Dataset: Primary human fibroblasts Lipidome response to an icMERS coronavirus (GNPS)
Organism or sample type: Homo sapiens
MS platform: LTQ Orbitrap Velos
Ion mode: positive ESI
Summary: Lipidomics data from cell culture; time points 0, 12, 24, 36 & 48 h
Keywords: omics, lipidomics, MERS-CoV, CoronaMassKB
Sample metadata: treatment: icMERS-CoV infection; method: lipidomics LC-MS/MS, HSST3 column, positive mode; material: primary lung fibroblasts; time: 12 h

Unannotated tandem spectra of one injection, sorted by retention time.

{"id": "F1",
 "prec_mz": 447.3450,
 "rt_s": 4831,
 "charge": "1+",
 "masses": [85.0830, 99.0657, 141.1249, 289.0835, 307.1778, 429.3357, 431.1014],
 "heights": [0.110, 0.119, 0.534, 1.000, 0.281, 0.036, 0.072]}

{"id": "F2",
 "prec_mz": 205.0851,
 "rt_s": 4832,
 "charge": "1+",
 "masses": [92.9207, 121.1004, 135.1159, 138.9934, 149.1319, 153.0155, 162.1394, 163.0742, 187.1106, 205.0853],
 "heights": [0.168, 0.212, 0.537, 0.212, 0.556, 0.177, 0.174, 0.204, 0.541, 1.000]}

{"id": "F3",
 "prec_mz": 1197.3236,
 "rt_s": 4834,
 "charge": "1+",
 "masses": [566.3514, 699.5602, 716.7928, 810.5221, 836.1039, 848.7827, 863.0500, 1023.0315, 1066.0393, 1074.0176, 1121.2360, 1123.1107, 1134.8876, 1137.0376, 1159.2227, 1161.1376, 1162.2734, 1168.1405, 1179.3252, 1180.1680, 1181.0890, 1188.3091],
 "heights": [0.136, 0.155, 0.189, 0.152, 0.123, 0.132, 0.190, 0.139, 0.137, 0.148, 0.161, 0.326, 0.229, 0.152, 0.119, 0.201, 0.185, 0.130, 1.000, 0.391, 0.304, 0.145]}

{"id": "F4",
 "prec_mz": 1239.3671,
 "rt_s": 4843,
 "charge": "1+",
 "masses": [466.6625, 522.7013, 659.7683, 682.7787, 747.8463, 855.1449, 911.0901, 978.2157, 987.6560, 1013.7980, 1070.4597, 1098.3000, 1135.5195, 1138.1587, 1151.2111, 1165.1205, 1204.6475, 1209.0713, 1210.9196, 1221.2589, 1222.3157, 1230.1869],
 "heights": [0.314, 0.405, 0.381, 0.435, 0.541, 0.411, 0.321, 0.297, 0.302, 0.400, 0.307, 0.327, 0.343, 0.918, 0.552, 0.590, 0.311, 0.300, 0.519, 1.000, 0.367, 0.575]}

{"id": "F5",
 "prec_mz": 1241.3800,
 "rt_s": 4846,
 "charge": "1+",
 "masses": [533.8027, 638.9933, 787.9329, 857.9042, 891.9808, 911.1125, 931.3156, 955.1095, 993.7039, 1042.5381, 1083.9000, 1094.1392, 1141.0444, 1143.3809, 1176.7716, 1180.8896, 1195.1422, 1200.0603, 1216.8914, 1223.3115, 1224.4530, 1225.3575],
 "heights": [0.105, 0.089, 0.095, 0.097, 0.127, 0.100, 0.085, 0.132, 0.078, 0.084, 0.127, 0.093, 0.077, 0.087, 0.085, 0.083, 0.093, 0.141, 0.142, 1.000, 0.493, 0.136]}

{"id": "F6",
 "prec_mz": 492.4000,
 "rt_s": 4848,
 "masses": [336.3681, 343.2751, 403.1751, 404.3640, 406.7986, 415.2476, 419.4153, 430.5294, 431.5074, 434.3246, 446.4534, 447.3835, 448.3802, 449.2723, 451.2744, 456.3629, 457.2875, 458.3323, 462.7838, 474.5380, 475.3837, 483.3576],
 "heights": [0.046, 0.116, 0.049, 0.094, 0.099, 0.058, 0.044, 0.047, 0.059, 0.187, 0.038, 0.322, 0.045, 0.065, 0.082, 0.051, 0.148, 0.062, 0.046, 1.000, 0.377, 0.064]}

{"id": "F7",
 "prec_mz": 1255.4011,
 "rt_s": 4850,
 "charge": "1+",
 "masses": [694.7733, 707.8350, 869.7640, 887.7764, 899.7247, 920.9462, 922.0396, 930.0850, 982.2131, 989.5793, 990.4150, 993.4611, 1079.0487, 1106.1016, 1116.3372, 1153.4762, 1193.4819, 1197.3615, 1212.5667, 1224.4070, 1237.4727, 1238.4581],
 "heights": [0.249, 0.211, 0.285, 0.214, 0.321, 0.347, 0.265, 0.313, 0.224, 0.327, 0.251, 0.336, 0.282, 0.507, 0.255, 0.446, 0.265, 0.419, 0.726, 0.264, 0.771, 1.000]}

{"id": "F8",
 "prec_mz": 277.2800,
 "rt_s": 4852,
 "masses": [132.1306, 146.1282, 146.9560, 203.1279, 219.1561, 235.2718, 259.2126],
 "heights": [0.312, 1.000, 0.033, 0.049, 0.031, 0.064, 0.149]}

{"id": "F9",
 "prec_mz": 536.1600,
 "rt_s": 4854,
 "masses": [149.0444, 167.0550, 221.0837, 223.0629, 239.0940, 281.0504, 299.0611, 326.9639, 341.0170, 344.9755, 359.0275, 415.0355, 417.8559, 476.8689, 503.1055],
 "heights": [0.439, 0.127, 0.102, 0.092, 0.062, 0.604, 1.000, 0.035, 0.084, 0.124, 0.150, 0.572, 0.073, 0.158, 0.086]}

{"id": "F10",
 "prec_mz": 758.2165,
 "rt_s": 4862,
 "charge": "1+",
 "masses": [149.0444, 167.0552, 184.0728, 221.0836, 225.0420, 239.0938, 281.0504, 285.0086, 299.0609, 341.0170, 344.9756, 355.0690, 359.0276, 415.0354, 429.0880],
 "heights": [0.231, 0.081, 1.000, 0.115, 0.126, 0.085, 0.235, 0.073, 0.381, 0.136, 0.070, 0.160, 0.272, 0.178, 0.050]}

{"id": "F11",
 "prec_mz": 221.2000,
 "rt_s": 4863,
 "masses": [160.9262, 165.0542, 203.1422, 221.2006],
 "heights": [0.023, 0.006, 0.005, 1.000]}

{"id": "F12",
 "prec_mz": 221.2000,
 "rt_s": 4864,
 "masses": [55.0794, 120.1020, 123.1518, 136.1451, 147.9621, 160.9998, 162.0107, 163.1443, 164.1673, 165.1101, 165.8329, 167.0347, 175.1605, 176.2183, 179.1838, 185.1650, 193.1639, 203.1625, 204.0899],
 "heights": [0.032, 0.071, 0.054, 0.040, 0.030, 0.232, 0.294, 0.234, 0.083, 0.390, 0.032, 0.116, 0.107, 0.075, 0.287, 0.037, 0.251, 1.000, 0.244]}

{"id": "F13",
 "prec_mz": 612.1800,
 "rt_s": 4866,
 "masses": [149.0444, 151.0413, 167.0551, 221.0836, 222.0846, 223.0797, 239.0942, 241.0907, 281.0499, 283.0471, 285.0089, 286.0093, 287.0059, 299.0611, 300.0617, 301.0583, 355.0688, 356.0696, 357.0664, 402.9808, 417.0335, 420.9923],
 "heights": [0.348, 0.067, 0.093, 0.364, 0.088, 0.115, 0.217, 0.099, 0.194, 0.135, 0.470, 0.172, 0.323, 0.244, 0.100, 0.182, 0.567, 0.365, 1.000, 0.165, 0.087, 0.144]}

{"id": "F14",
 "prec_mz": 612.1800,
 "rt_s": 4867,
 "masses": [223.1329, 283.2754, 355.1537, 356.1517, 357.1259, 373.2323, 579.2111, 593.6799, 594.5576, 595.3785],
 "heights": [0.033, 0.040, 0.562, 0.364, 1.000, 0.075, 0.086, 0.067, 0.079, 0.116]}

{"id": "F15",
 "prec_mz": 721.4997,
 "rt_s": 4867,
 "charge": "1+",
 "masses": [106.8867, 110.9261, 123.1175, 153.9858, 184.0729, 185.0771, 207.8166, 211.1104, 322.9501, 324.9619, 454.5080, 639.1286],
 "heights": [0.059, 0.054, 0.051, 0.049, 1.000, 0.117, 0.043, 0.046, 0.048, 0.063, 0.045, 0.046]}

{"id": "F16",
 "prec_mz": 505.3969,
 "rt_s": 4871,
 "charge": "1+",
 "masses": [193.0350, 197.1496, 223.1650, 253.2702, 281.1385, 283.0890, 343.2451, 357.2709, 371.1010, 411.4667, 417.1484, 429.5121, 441.4107, 445.4697, 446.3225, 447.4061, 470.3613, 473.4888, 487.4285, 488.3205, 489.0527, 496.6979],
 "heights": [0.055, 0.071, 0.054, 0.065, 0.108, 0.166, 0.062, 0.114, 0.067, 0.073, 0.148, 0.059, 0.056, 0.163, 0.091, 0.143, 0.098, 0.091, 1.000, 0.244, 0.075, 0.320]}

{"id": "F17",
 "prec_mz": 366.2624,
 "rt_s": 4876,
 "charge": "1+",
 "masses": [135.1504, 175.1438, 187.1042, 194.0219, 238.1429, 254.3172, 263.1304, 265.1219, 267.2608, 278.0469, 282.2275, 306.1230, 308.1765, 309.1852, 320.3705, 323.1570, 324.2839, 331.2899, 348.2611, 349.2874, 350.2847],
 "heights": [0.044, 0.047, 0.036, 0.040, 0.038, 0.073, 0.036, 0.072, 0.065, 0.040, 0.031, 0.077, 0.106, 0.043, 0.043, 0.033, 0.041, 0.065, 1.000, 0.235, 0.032]}

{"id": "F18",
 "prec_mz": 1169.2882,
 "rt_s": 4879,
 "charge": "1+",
 "masses": [542.5392, 787.6643, 919.0394, 964.6368, 970.1014, 997.6667, 999.1559, 1026.8605, 1052.3658, 1054.1672, 1070.2769, 1081.1268, 1082.0201, 1096.0660, 1097.0249, 1110.2563, 1120.3057, 1136.6593, 1151.4553, 1152.3779, 1153.0061, 1153.6177],
 "heights": [0.167, 0.149, 0.158, 0.135, 0.171, 0.138, 0.166, 0.184, 0.288, 0.242, 0.149, 0.220, 0.294, 0.141, 0.141, 0.415, 0.219, 0.213, 0.201, 1.000, 0.460, 0.202]}

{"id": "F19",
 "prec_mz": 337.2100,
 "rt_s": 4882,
 "masses": [123.1622, 167.1103, 191.2318, 193.1855, 195.0532, 235.2742, 239.2876, 249.1390, 250.1167, 252.2394, 263.2771, 277.3138, 278.2911, 279.1922, 283.3512, 291.2665, 293.3157, 295.3064, 300.3450, 309.1657, 319.3207, 320.3899],
 "heights": [0.067, 0.057, 0.045, 0.096, 0.048, 0.049, 0.065, 0.095, 0.057, 0.068, 0.076, 0.158, 0.048, 0.152, 0.099, 0.142, 0.135, 0.132, 0.095, 0.049, 1.000, 0.278]}

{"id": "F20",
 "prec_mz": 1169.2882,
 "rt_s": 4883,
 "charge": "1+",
 "masses": [375.2689, 519.4385, 834.8384, 836.0952, 887.0872, 900.7950, 926.2219, 981.9680, 1027.8834, 1039.2344, 1051.2235, 1053.9730, 1082.0330, 1086.0249, 1098.0168, 1107.2284, 1109.2235, 1113.0668, 1125.2697, 1133.8497, 1151.2891, 1152.2848],
 "heights": [0.151, 0.149, 0.155, 0.123, 0.155, 0.123, 0.219, 0.130, 0.167, 0.133, 0.158, 0.150, 0.305, 0.403, 0.157, 0.180, 0.343, 0.145, 0.260, 0.288, 1.000, 0.705]}

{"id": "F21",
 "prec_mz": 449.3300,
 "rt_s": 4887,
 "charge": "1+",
 "masses": [99.0689, 141.1835, 142.1225, 195.1346, 289.2995, 290.2639, 291.2587, 308.2778, 309.2494, 310.1855, 343.3713, 375.4635, 376.4475, 389.4720, 393.4174, 407.1328, 413.4395, 417.7333, 420.3483, 431.3655, 432.3232, 433.1875],
 "heights": [0.118, 0.515, 0.374, 0.073, 0.285, 0.895, 0.832, 0.241, 0.202, 0.092, 0.061, 0.060, 0.073, 0.254, 0.086, 0.081, 0.137, 0.067, 0.060, 1.000, 0.395, 0.186]}

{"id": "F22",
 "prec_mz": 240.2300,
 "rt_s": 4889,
 "masses": [86.1234, 100.0875, 164.0770, 180.1300, 181.1283, 222.1384, 223.1910],
 "heights": [0.045, 0.380, 0.156, 0.155, 1.000, 0.182, 0.159]}

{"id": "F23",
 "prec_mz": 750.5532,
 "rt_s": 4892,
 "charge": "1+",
 "masses": [239.2476, 364.3810, 366.3929, 387.4146, 390.3976, 510.5241, 565.6523, 577.7330, 609.6470, 626.7286, 644.6632, 648.6660, 665.4352, 690.6912, 704.8718, 707.7770, 714.9224, 715.7958, 718.6467, 732.7289, 733.7365, 741.8839],
 "heights": [0.072, 0.508, 0.078, 0.413, 0.540, 0.077, 0.102, 0.078, 0.087, 0.571, 0.079, 0.169, 0.129, 0.262, 0.119, 0.143, 0.101, 0.118, 0.089, 1.000, 0.218, 0.111]}

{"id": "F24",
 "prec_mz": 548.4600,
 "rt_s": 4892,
 "masses": [120.9946, 133.0852, 289.2077, 289.8129, 313.0796, 372.7647, 388.8662, 494.2513],
 "heights": [0.815, 1.000, 0.600, 0.565, 0.582, 0.550, 0.713, 0.513]}

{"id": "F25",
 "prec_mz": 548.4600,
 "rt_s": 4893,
 "masses": [221.1936, 418.3185, 419.1709, 447.4548, 461.3718, 463.4709, 475.3487, 488.4722, 489.4268, 490.2701, 491.3739, 501.7657, 502.5986, 504.4436, 505.4773, 512.3943, 513.4601, 516.8954, 530.5878, 531.4958, 532.4517, 539.9410],
 "heights": [0.051, 0.068, 0.064, 0.053, 0.071, 0.067, 0.661, 0.112, 0.176, 0.096, 0.081, 0.062, 0.056, 0.052, 0.073, 0.197, 0.091, 0.066, 1.000, 0.635, 0.052, 0.116]}

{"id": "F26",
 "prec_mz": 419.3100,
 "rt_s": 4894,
 "masses": [123.1291, 127.0596, 149.0610, 261.0869, 265.2715, 275.1452, 279.2143, 289.2960, 293.2343, 307.2711, 331.2253, 335.3080, 345.3138, 359.2370, 361.1088, 363.3449, 377.3799, 383.3198, 401.3255, 402.3256],
 "heights": [0.042, 0.566, 0.146, 0.034, 0.045, 1.000, 0.043, 0.078, 0.426, 0.058, 0.040, 0.042, 0.048, 0.039, 0.071, 0.051, 0.057, 0.066, 0.333, 0.117]}

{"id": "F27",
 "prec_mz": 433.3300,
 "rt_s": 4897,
 "masses": [98.9840, 208.9525, 210.9494, 212.9461, 320.9184, 322.9146],
 "heights": [1.000, 0.279, 0.337, 0.043, 0.070, 0.052]}

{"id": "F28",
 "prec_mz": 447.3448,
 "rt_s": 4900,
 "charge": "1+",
 "masses": [85.0879, 141.0474, 148.9497, 289.1516, 307.2131, 431.0839],
 "heights": [0.084, 0.603, 0.039, 1.000, 0.353, 0.063]}

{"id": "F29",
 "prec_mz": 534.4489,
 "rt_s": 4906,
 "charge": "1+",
 "masses": [237.1461, 253.3090, 255.1588, 312.3370, 385.3277, 446.3826, 447.3564, 449.3885, 460.4628, 461.4088, 463.4272, 473.7771, 474.5431, 475.4893, 476.4031, 488.3573, 498.4883, 499.4781, 506.4179, 515.5925, 516.4827, 517.4811],
 "heights": [0.052, 0.052, 0.067, 0.080, 0.132, 0.107, 0.093, 0.086, 0.053, 0.068, 0.051, 0.156, 0.374, 0.103, 0.191, 0.111, 0.087, 0.075, 0.071, 0.075, 1.000, 0.732]}

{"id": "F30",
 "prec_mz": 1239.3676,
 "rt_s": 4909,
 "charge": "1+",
 "masses": [305.0380, 563.8470, 610.8627, 630.6371, 724.8193, 889.7030, 901.7952, 906.4154, 959.0476, 989.5507, 1021.0884, 1066.9697, 1142.4174, 1153.6752, 1165.5414, 1179.1588, 1182.5210, 1191.5510, 1201.3051, 1221.1759, 1222.4679, 1239.3730],
 "heights": [0.049, 0.043, 0.062, 0.032, 0.043, 0.033, 0.070, 0.040, 0.033, 0.070, 0.038, 0.040, 0.032, 0.081, 0.037, 0.155, 0.032, 0.062, 0.053, 0.157, 0.143, 1.000]}
